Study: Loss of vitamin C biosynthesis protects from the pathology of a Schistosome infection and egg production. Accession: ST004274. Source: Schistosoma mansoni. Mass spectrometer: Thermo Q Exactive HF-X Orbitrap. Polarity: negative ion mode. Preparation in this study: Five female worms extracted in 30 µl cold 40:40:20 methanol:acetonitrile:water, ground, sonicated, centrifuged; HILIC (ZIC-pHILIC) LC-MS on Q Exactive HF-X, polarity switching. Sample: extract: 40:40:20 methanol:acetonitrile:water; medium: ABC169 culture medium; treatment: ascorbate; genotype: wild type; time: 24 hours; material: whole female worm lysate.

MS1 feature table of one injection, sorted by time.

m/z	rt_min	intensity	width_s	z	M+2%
117.001	4.84	2.6e5	34	-	-
367.145	4.84	1.4e5	10	-	-
126.905	4.84	1.1e5	18	-	-
191.020	4.84	1.0e5	23	-	-
190.036	4.84	1.0e5	22	-	-
187.109	4.86	2.6e6	10	-	-
148.015	4.86	2.2e6	24	-	-
133.051	4.86	1.2e6	16	1	-
259.073	4.86	1.6e5	19	-	-
361.135	4.86	1.6e5	9	-	-
312.049	4.86	1.2e5	9	-	-
143.119	4.86	1.1e5	9	-	-
224.068	4.86	1.0e5	15	-	-
172.098	4.86	9.3e4	31	-	-
173.046	4.88	1.5e5	14	-	-
119.060	4.88	1.5e5	26	-	-
132.012	4.90	1.1e6	13	-	-
344.108	4.90	5.3e5	11	1	-
338.088	4.90	3.8e5	9	1	-
362.119	4.90	2.0e5	10	-	-
260.060	4.90	1.3e5	16	-	-
356.099	4.90	1.1e5	15	-	-
162.020	4.90	1.0e5	16	-	-
160.062	4.92	1.2e6	18	1	3
213.150	4.92	1.5e5	15	-	-
147.045	4.94	1.6e6	15	1	-
130.089	4.94	5.6e5	7	-	-
164.068	4.94	4.2e5	13	-	-
164.035	4.94	1.0e5	22	-	-
249.049	4.96	7.4e5	10	1	-
164.110	4.96	6.8e5	10	1	-
351.133	4.96	2.4e5	11	-	-
204.064	4.96	1.7e5	15	-	-
136.863	4.96	9.6e4	25	-	-
246.075	4.97	9.4e5	15	1	-
262.049	4.97	3.4e5	15	-	-
255.237	4.97	3.3e5	20	-	-
306.077	4.97	2.5e5	14	-	-
232.976	4.97	2.1e5	6	-	-
140.986	4.97	2.0e5	47	-	-
165.069	4.97	1.8e5	10	-	-
285.271	4.97	1.7e5	8	-	-
265.023	4.97	1.6e5	11	-	-
89.024	4.99	2.7e6	33	-	-
260.036	4.99	1.6e6	14	-	-
244.130	4.99	5.9e5	17	1	-
253.093	4.99	2.9e5	22	-	-
306.083	4.99	1.6e5	15	-	-
483.155	4.99	1.5e5	14	-	-
322.061	4.99	1.3e5	11	-	-
119.050	4.99	1.2e5	18	-	-
174.056	4.99	1.0e5	13	-	-
155.874	4.99	9.3e4	6	-	-
281.151	5.01	6.1e5	14	1	-
141.048	5.01	1.9e5	14	-	-
241.022	5.01	1.6e5	15	-	-
317.148	5.01	1.5e5	10	-	-
164.068	5.03	4.4e5	10	-	-
259.052	5.03	4.1e5	17	-	-
164.077	5.03	2.0e5	10	-	-
235.073	5.03	1.7e5	16	-	-
144.030	5.03	9.1e4	36	-	-
89.025	5.05	2.1e6	5	-	-
254.016	5.05	7.6e5	14	1	-
164.033	5.05	5.9e5	10	-	-
128.038	5.05	2.0e5	34	-	-
338.043	5.05	1.3e5	18	-	-
143.991	5.07	3.4e5	14	-	-
119.060	5.07	1.6e5	15	-	-
204.000	5.07	1.3e5	8	-	-
235.076	5.07	1.2e5	11	-	-
259.032	5.07	1.1e5	11	-	-
229.135	5.07	1.0e5	16	-	-
242.025	5.09	1.9e6	16	-	-
281.099	5.09	1.3e6	9	1	-
236.005	5.09	1.2e6	15	-	-
322.069	5.09	3.4e5	16	-	-
273.076	5.09	1.2e5	16	-	-
218.006	5.09	1.2e5	35	-	-
159.965	5.09	1.1e5	13	-	-
103.059	5.09	1.0e5	8	-	-
190.051	5.09	9.4e4	18	-	-
162.940	5.11	4.7e5	11	-	-
174.992	5.11	1.9e5	48	-	-
112.040	5.11	1.4e5	11	-	-
219.978	5.11	1.0e5	7	-	-
239.202	5.11	9.2e4	5	-	-
79.957	5.11	9.0e4	15	-	-
253.031	5.13	2.2e5	16	-	-
176.050	5.13	1.6e5	9	-	-
179.067	5.14	4.9e5	16	-	-
215.065	5.14	2.4e5	9	-	-
74.025	5.14	2.3e5	12	-	-
176.088	5.14	2.0e5	17	-	-
180.042	5.14	1.3e5	7	-	-
201.026	5.16	2.3e6	43	-	-
259.120	5.16	4.1e5	12	1	-
166.018	5.16	3.6e5	8	-	-
146.082	5.16	1.9e5	7	-	-
147.066	5.16	1.6e5	7	-	-
126.031	5.16	1.0e5	55	-	-
142.998	5.18	1.9e6	5	1	-
203.104	5.18	1.4e6	8	-	-
253.131	5.18	6.9e5	8	-	-
130.051	5.18	6.6e5	8	-	-
173.046	5.18	2.2e5	7	-	-
101.063	5.18	1.5e5	8	-	-
178.072	5.18	1.4e5	10	-	-
270.146	5.18	1.4e5	6	-	-
177.040	5.18	1.2e5	24	-	-
237.159	5.18	1.0e5	10	-	-
212.091	5.20	1.1e6	16	-	-
130.084	5.20	6.8e5	12	-	-
242.967	5.20	4.4e5	43	-	-
203.023	5.20	4.4e5	34	-	-
169.098	5.20	3.7e5	10	-	-
131.084	5.20	3.2e5	17	-	-
116.025	5.20	3.0e5	7	-	-
226.075	5.20	1.6e5	14	-	-
147.030	5.20	1.4e5	14	-	-
217.003	5.22	2.1e6	60	-	-
224.166	5.22	7.8e5	9	-	-
310.124	5.22	5.7e5	7	-	-
117.001	5.22	4.6e5	9	-	-
130.083	5.22	4.6e5	10	-	-
304.104	5.22	4.0e5	6	-	-
196.056	5.22	3.4e5	10	-	-
147.012	5.22	2.8e5	7	-	-
176.088	5.22	2.8e5	9	-	-
280.140	5.22	2.3e5	5	-	-
105.030	5.22	2.1e5	7	-	-
196.073	5.22	1.9e5	6	-	-
112.988	5.22	1.8e5	7	-	-
272.099	5.22	1.6e5	14	-	-
135.027	5.22	1.2e5	7	-	-
247.166	5.24	1.4e6	15	-	-
173.009	5.24	9.5e5	9	-	-
129.019	5.24	4.3e5	11	-	-
228.064	5.24	3.9e5	17	-	-
174.002	5.24	2.9e5	8	-	-
319.095	5.24	2.3e5	9	-	-
144.066	5.24	2.2e5	9	-	-
190.036	5.24	2.1e5	6	-	-
156.994	5.24	2.1e5	11	-	-
102.058	5.24	1.6e5	11	-	-
353.046	5.24	1.5e5	5	-	-
263.041	5.26	1.2e6	7	-	-
239.077	5.26	8.3e5	9	-	-
240.970	5.26	7.4e5	51	-	-
287.072	5.26	7.1e5	6	-	-
242.101	5.26	5.1e5	8	-	-
280.067	5.26	4.9e5	7	-	-
178.097	5.26	2.3e5	16	-	-
269.061	5.28	2.4e6	7	-	-
179.029	5.28	1.9e6	8	-	-
286.088	5.28	8.0e5	7	-	-
134.036	5.28	5.2e5	17	-	-
281.052	5.28	3.6e5	6	-	-
77.814	5.28	1.4e5	7	-	-
201.038	5.30	2.8e6	15	-	-
267.074	5.30	1.9e6	18	1	-
130.085	5.30	8.8e5	9	-	-
130.091	5.30	7.5e5	9	-	-
187.002	5.30	7.4e5	11	-	-
231.036	5.30	4.3e5	14	-	-
261.047	5.30	3.9e5	14	-	-
349.105	5.30	2.8e5	5	-	-
199.134	5.30	2.1e5	9	-	-
181.051	5.30	1.7e5	9	-	-
130.115	5.31	1.3e6	9	-	-
171.028	5.33	2.6e6	19	-	-
217.012	5.33	8.2e5	15	-	-
219.068	5.33	8.1e5	3	-	-
247.063	5.33	7.9e5	12	-	-
114.024	5.33	6.1e5	17	-	-
89.028	5.35	2.4e6	14	-	-
102.056	5.35	1.9e6	29	-	-
292.044	5.35	6.5e5	6	-	-
202.026	5.35	4.2e5	33	-	-
116.035	5.35	3.0e5	75	-	-
275.018	5.37	2.4e6	9	-	-
268.997	5.39	1.8e6	9	-	-
89.246	5.39	5.2e5	15	-	-
88.804	5.39	3.8e5	9	-	-
225.402	5.41	1.3e6	9	-	-
77.870	5.41	3.8e5	19	-	-
171.015	5.41	3.3e5	16	-	-
119.037	5.41	3.2e5	15	-	-
124.040	5.43	5.0e5	199	-	-
192.067	5.43	4.4e5	71	-	-
187.045	5.45	2.6e6	11	-	-
115.021	5.45	2.4e6	17	-	-
206.994	5.45	2.4e6	12	-	-
71.014	5.45	1.2e6	9	-	-
247.014	5.45	6.9e5	16	-	-
77.824	5.45	5.1e5	16	-	-
77.881	5.45	4.0e5	21	-	-
142.051	5.45	3.7e5	143	-	-
179.056	5.47	2.8e6	18	-	-
90.012	5.47	5.4e5	15	-	-
237.096	5.47	4.3e5	11	-	-
308.927	5.48	6.5e5	6	-	-
300.492	5.48	6.0e5	19	-	-
81.953	5.50	1.5e6	8	-	-
199.038	5.50	9.8e5	14	-	-
214.947	5.50	7.9e5	10	-	-
192.965	5.50	7.0e5	7	-	-
324.904	5.50	5.4e5	8	-	-
228.925	5.52	1.6e6	12	-	-
176.984	5.56	9.8e5	10	-	-
291.013	5.56	6.8e5	11	-	-
108.045	5.56	5.9e5	9	-	-
85.004	5.56	4.3e5	19	-	-
307.112	5.58	2.8e6	11	1	-
92.051	5.58	2.1e6	10	-	-
371.035	5.58	2.0e6	8	-	-
447.090	5.60	1.9e6	10	-	-
237.098	5.60	1.8e6	9	-	-
229.135	5.60	1.0e6	12	-	-
325.071	5.60	9.2e5	7	-	-
356.065	5.60	6.4e5	7	-	-
287.008	5.62	2.0e6	20	-	-
275.017	5.62	1.7e6	6	-	-
285.029	5.62	9.3e5	6	-	-
119.037	5.62	6.6e5	8	-	-
311.056	5.62	6.6e5	9	-	-
229.083	5.62	6.3e5	6	-	-
138.045	5.62	5.9e5	12	-	-
313.071	5.62	5.6e5	7	-	-
316.071	5.62	5.4e5	7	-	-
125.899	5.62	2.9e5	5	-	-
255.238	5.62	2.7e5	15	-	-
239.095	5.64	1.9e6	8	-	-
149.047	5.64	5.5e5	17	-	-
136.044	5.64	3.3e5	6	-	-
172.830	5.65	6.1e5	6	-	-
281.249	5.65	3.9e5	10	-	-
185.118	5.65	2.6e5	17	-	-
156.067	5.65	1.9e5	12	-	-
168.836	5.67	8.0e5	6	-	-
237.072	5.67	7.1e5	11	-	-
513.146	5.69	2.5e6	12	1	-
237.083	5.69	2.0e6	15	-	-
170.833	5.69	1.3e6	6	-	-
101.024	5.69	1.2e6	61	-	-
335.069	5.69	6.5e5	10	-	-
435.139	5.69	5.9e5	7	-	-
217.083	5.69	5.0e5	8	-	-
300.494	5.69	2.5e5	8	-	-
119.059	5.69	2.4e5	8	-	-
773.226	5.69	1.9e5	10	-	-
319.095	5.71	1.7e6	11	-	-
103.040	5.71	1.2e6	16	-	-
93.973	5.71	4.3e5	7	-	-
281.099	5.71	3.8e5	10	-	-
199.134	5.71	2.8e5	11	-	-
236.090	5.71	2.6e5	5	-	-
269.249	5.71	2.2e5	9	-	-
238.099	5.73	9.6e5	7	-	-
204.086	5.73	6.3e5	18	-	-
389.125	5.73	5.6e5	7	-	-
127.001	5.73	4.0e5	11	-	-
129.032	5.73	3.7e5	6	-	-
106.981	5.73	2.5e5	8	-	-
189.088	5.73	2.5e5	14	-	-
194.057	5.73	2.4e5	7	-	-
129.092	5.73	2.0e5	9	-	-
303.053	5.75	1.9e6	6	-	-
75.009	5.75	1.8e6	6	-	-
146.046	5.75	1.7e6	8	-	-
79.957	5.75	1.7e6	9	-	-
287.058	5.75	1.3e6	14	-	-
453.167	5.75	1.1e6	5	-	-
99.009	5.75	6.9e5	6	-	-
259.074	5.75	5.5e5	10	-	-
337.045	5.75	5.4e5	8	-	-
227.202	5.75	4.9e5	23	-	-
102.020	5.75	4.3e5	10	-	-
145.062	5.75	4.2e5	14	-	-
257.240	5.75	3.6e5	8	-	-
137.024	5.75	3.2e5	15	-	-
199.170	5.75	2.8e5	52	-	-
177.040	5.75	2.3e5	11	-	-
164.012	5.75	2.0e5	22	-	-
225.100	5.75	2.0e5	18	-	-
137.987	5.77	2.3e6	7	-	-
197.040	5.77	2.0e6	8	-	-
237.100	5.77	1.6e6	14	-	-
237.102	5.77	1.6e6	14	-	-
219.032	5.77	1.6e6	5	-	-
129.019	5.77	1.5e6	26	-	-
144.030	5.77	1.3e6	8	-	-
203.037	5.77	1.0e6	7	-	-
175.072	5.77	9.3e5	6	-	-
191.020	5.77	9.3e5	24	-	-
197.013	5.77	8.5e5	6	-	-
137.036	5.77	8.1e5	6	-	-
185.057	5.77	6.6e5	20	-	-
124.991	5.77	6.1e5	5	-	-
499.168	5.77	5.9e5	14	-	-
174.017	5.77	5.3e5	5	-	-
237.106	5.77	4.9e5	12	-	-
256.094	5.77	4.4e5	18	-	-
246.110	5.77	3.6e5	10	-	-
216.099	5.77	3.1e5	5	-	-
429.199	5.77	3.0e5	5	-	-
429.118	5.77	2.6e5	9	-	-
143.108	5.77	2.1e5	19	-	-
201.113	5.77	1.5e5	5	-	-
170.997	5.79	1.6e6	6	-	-
242.078	5.79	7.8e5	10	-	-
126.020	5.79	7.0e5	7	-	-
205.083	5.79	6.9e5	15	-	-
448.179	5.79	6.9e5	9	-	-
150.042	5.79	6.7e5	5	-	-
458.182	5.79	5.1e5	9	-	-
202.041	5.79	3.8e5	5	-	-
293.014	5.79	3.5e5	8	-	-
165.075	5.79	2.3e5	6	-	-
155.002	5.80	2.6e6	14	-	-
150.889	5.80	2.0e6	6	-	-
311.024	5.80	8.5e5	18	-	-
301.014	5.80	3.0e5	8	-	-
134.866	5.80	2.7e5	11	-	-
294.994	5.80	2.5e5	7	-	-
239.060	5.80	2.5e5	16	-	-
341.103	5.80	1.9e5	7	-	-
80.917	5.82	2.5e6	6	-	-
78.919	5.82	2.4e6	6	-	-
276.966	5.82	1.4e6	5	-	-
278.964	5.82	1.3e6	5	-	-
134.895	5.82	9.7e5	10	-	-
355.062	5.82	9.2e5	8	-	-
272.944	5.82	7.7e5	5	-	-
302.007	5.82	7.0e5	5	-	-
270.946	5.82	6.5e5	5	-	-
300.009	5.82	6.1e5	5	-	-
152.887	5.84	8.2e5	9	-	-
316.071	5.84	7.9e5	6	-	-
167.837	5.84	7.7e5	19	-	-
118.900	5.84	4.5e5	7	-	-
136.892	5.84	4.3e5	8	-	-
313.021	5.84	3.6e5	11	-	-
371.036	5.84	3.5e5	7	-	-
340.998	5.84	3.1e5	5	-	-
339.000	5.84	2.7e5	5	-	-
151.890	5.84	2.7e5	9	-	-
171.832	5.84	2.4e5	18	-	-
95.984	5.84	1.6e5	11	-	-
328.152	5.84	1.5e5	16	-	-
355.119	5.84	1.3e5	6	-	-
283.030	5.84	1.2e5	9	-	-
226.933	5.84	1.1e5	16	-	-
150.890	5.86	2.2e6	6	-	-
232.033	5.86	1.3e6	35	-	-
227.104	5.86	6.7e5	17	-	-
169.834	5.86	6.7e5	20	-	-
278.055	5.86	5.0e5	9	-	-
279.099	5.86	4.7e5	15	-	-
330.919	5.86	2.9e5	10	-	-
438.134	5.86	2.8e5	9	-	-
306.077	5.86	2.7e5	17	-	-
247.014	5.86	1.7e5	14	-	-
305.082	5.86	1.7e5	14	-	-
260.089	5.86	1.6e5	11	-	-
113.036	5.86	1.6e5	17	-	-
280.052	5.86	1.5e5	7	-	-
481.161	5.86	1.5e5	10	-	-
255.110	5.86	1.4e5	11	-	-
233.024	5.86	1.3e5	14	-	-
89.031	5.86	9.7e4	12	-	-
245.114	5.88	2.1e6	17	1	-
243.062	5.88	1.3e6	10	-	-
232.094	5.88	1.3e6	12	-	-
332.147	5.88	4.3e5	12	-	-
186.019	5.88	4.0e5	7	-	-
339.051	5.88	2.4e5	7	-	-
199.038	5.88	1.9e5	8	-	-
163.040	5.88	1.8e5	10	-	-
188.068	5.88	1.7e5	8	-	-
332.916	5.88	1.7e5	8	-	-
184.020	5.88	1.5e5	6	-	-
141.067	5.88	1.4e5	16	-	-
136.011	5.88	1.4e5	11	-	-
148.895	5.88	1.4e5	6	-	-
228.099	5.88	1.3e5	7	-	-
125.036	5.88	1.3e5	19	-	-
373.173	5.88	1.2e5	12	-	-
217.108	5.88	9.4e4	7	-	-
116.025	5.90	1.4e6	19	-	-
229.083	5.90	1.4e6	15	1	-
173.009	5.90	1.3e6	19	1	-
150.042	5.90	1.3e6	8	-	-
117.001	5.90	1.1e6	19	-	-
132.868	5.90	9.0e5	25	-	-
166.054	5.90	8.8e5	43	-	-
111.009	5.90	8.6e5	20	-	-
241.094	5.90	8.5e5	11	-	-
152.047	5.90	8.3e5	19	-	-
127.076	5.90	7.6e5	11	-	-
